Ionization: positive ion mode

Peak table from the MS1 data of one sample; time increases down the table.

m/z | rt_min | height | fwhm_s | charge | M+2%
575.502 | 17.76 | 1.3e2 | 5 | - | -
479.411 | 17.76 | 1.2e2 | 8 | - | -
668.580 | 17.76 | 1.2e2 | 7 | - | -
489.397 | 17.76 | 1.2e2 | 8 | - | -
688.639 | 17.76 | 1.1e2 | 4 | - | -
633.586 | 17.76 | 1.0e2 | 7 | - | -
641.537 | 17.76 | 1.0e2 | 4 | - | -
433.336 | 17.76 | 1.0e2 | 15 | - | -
637.623 | 17.76 | 9.7e1 | 7 | - | -
474.379 | 17.76 | 8.6e1 | 7 | - | -
470.448 | 17.76 | 8.0e1 | 5 | - | -
555.439 | 17.76 | 7.8e1 | 11 | - | -
721.548 | 17.76 | 7.5e1 | 4 | - | -
711.578 | 17.76 | 7.2e1 | 5 | - | -
680.673 | 17.76 | 6.3e1 | 7 | - | -
788.594 | 17.76 | 5.2e1 | 4 | - | -
570.583 | 17.76 | 5.0e1 | 5 | - | -
981.237 | 17.76 | 4.3e1 | 4 | - | -
557.445 | 17.77 | 1.4e2 | 14 | - | -
545.449 | 17.77 | 1.2e2 | 8 | - | -
593.554 | 17.77 | 1.2e2 | 10 | - | -
475.379 | 17.77 | 1.2e2 | 6 | - | -
626.536 | 17.77 | 1.1e2 | 4 | - | -
483.438 | 17.77 | 1.0e2 | 5 | - | -
397.332 | 17.77 | 9.4e1 | 46 | - | -
422.352 | 17.77 | 9.0e1 | 7 | - | -
322.287 | 17.77 | 7.7e1 | 8 | - | -
484.468 | 17.77 | 7.2e1 | 6 | - | -
514.411 | 17.77 | 7.0e1 | 5 | - | -
724.617 | 17.77 | 6.8e1 | 4 | - | -
705.493 | 17.77 | 6.6e1 | 6 | - | -
659.607 | 17.77 | 6.1e1 | 3 | - | -
487.367 | 17.78 | 1.4e2 | 5 | - | -
509.461 | 17.78 | 1.3e2 | 9 | - | -
702.517 | 17.78 | 1.3e2 | 3 | - | -
526.507 | 17.78 | 1.3e2 | 5 | - | -
587.497 | 17.78 | 1.3e2 | 6 | - | -
558.470 | 17.78 | 1.3e2 | 12 | - | -
619.561 | 17.78 | 1.2e2 | 4 | - | -
467.410 | 17.78 | 1.2e2 | 20 | - | -
553.528 | 17.78 | 1.2e2 | 4 | - | -
515.410 | 17.78 | 1.1e2 | 19 | - | -
453.399 | 17.78 | 1.0e2 | 5 | - | -
469.429 | 17.78 | 1.0e2 | 3 | - | -
623.598 | 17.78 | 9.9e1 | 3 | - | -
462.386 | 17.78 | 9.2e1 | 24 | - | -
497.460 | 17.78 | 9.2e1 | 5 | - | -
726.608 | 17.78 | 8.4e1 | 5 | - | -
426.389 | 17.78 | 7.3e1 | 14 | - | -
394.335 | 17.78 | 7.3e1 | 5 | - | -
381.319 | 17.78 | 6.3e1 | 4 | - | -
816.615 | 17.78 | 5.4e1 | 6 | - | -
427.378 | 17.78 | 5.2e1 | 5 | - | -
195.121 | 17.78 | 4.1e1 | 4 | - | -
597.474 | 17.78 | 1.1e2 | 11 | - | -
527.413 | 17.78 | 1.1e2 | 9 | - | -
409.339 | 17.78 | 1.0e2 | 7 | - | -
443.326 | 17.78 | 1.0e2 | 6 | - | -
744.559 | 17.78 | 6.0e1 | 4 | - | -
719.528 | 17.78 | 5.7e1 | 6 | - | -
674.486 | 17.78 | 5.4e1 | 5 | - | -
145.986 | 17.78 | 5.1e1 | 5 | - | -
355.278 | 17.78 | 4.3e1 | 15 | - | -
413.262 | 17.78 | 4.3e1 | 4 | - | -
698.587 | 17.79 | 1.4e2 | 14 | - | -
335.269 | 17.79 | 9.6e1 | 10 | - | -
625.622 | 17.79 | 7.9e1 | 8 | - | -
434.356 | 17.79 | 7.1e1 | 13 | - | -
658.594 | 17.81 | 1.2e2 | 2 | - | -
115.968 | 17.83 | 1.4e2 | 2 | - | -
137.967 | 17.83 | 6.9e1 | 5 | - | -
148.935 | 17.84 | 7.4e1 | 3 | - | -
199.982 | 17.85 | 9.0e1 | 6 | - | -
170.966 | 17.85 | 7.1e1 | 3 | - | -
400.760 | 17.87 | 4.6e1 | 5 | - | -
338.874 | 17.87 | 3.6e1 | 2 | - | -
110.520 | 17.88 | 8.2e1 | 13 | - | -
247.939 | 17.88 | 6.9e1 | 2 | - | -
102.013 | 17.88 | 6.5e1 | 17 | - | -
285.854 | 17.89 | 1.3e2 | 3 | - | -
277.858 | 17.89 | 1.0e2 | 9 | - | -
326.874 | 17.89 | 5.4e1 | 3 | - | -
279.853 | 17.89 | 5.0e1 | 7 | - | -
420.775 | 17.89 | 3.5e1 | 5 | - | -
129.958 | 17.89 | 3.5e1 | 5 | - | -
156.971 | 17.89 | 9.8e1 | 14 | - | -
453.772 | 17.89 | 6.6e1 | 5 | - | -
286.880 | 17.89 | 3.5e1 | 4 | - | -
200.997 | 17.90 | 5.4e1 | 3 | - | -
371.787 | 17.90 | 4.3e1 | 7 | - | -
176.973 | 17.90 | 4.3e1 | 4 | - | -
183.985 | 17.91 | 7.8e1 | 5 | - | -
512.799 | 17.91 | 5.1e1 | 7 | - | -
155.995 | 17.92 | 6.5e1 | 3 | - | -
305.878 | 17.92 | 5.9e1 | 4 | - | -
112.960 | 17.92 | 5.8e1 | 19 | - | -
406.780 | 17.92 | 4.9e1 | 10 | - | -
169.979 | 17.93 | 9.2e1 | 13 | - | -
254.856 | 17.93 | 7.0e1 | 14 | - | -
263.861 | 17.94 | 6.9e1 | 5 | - | -
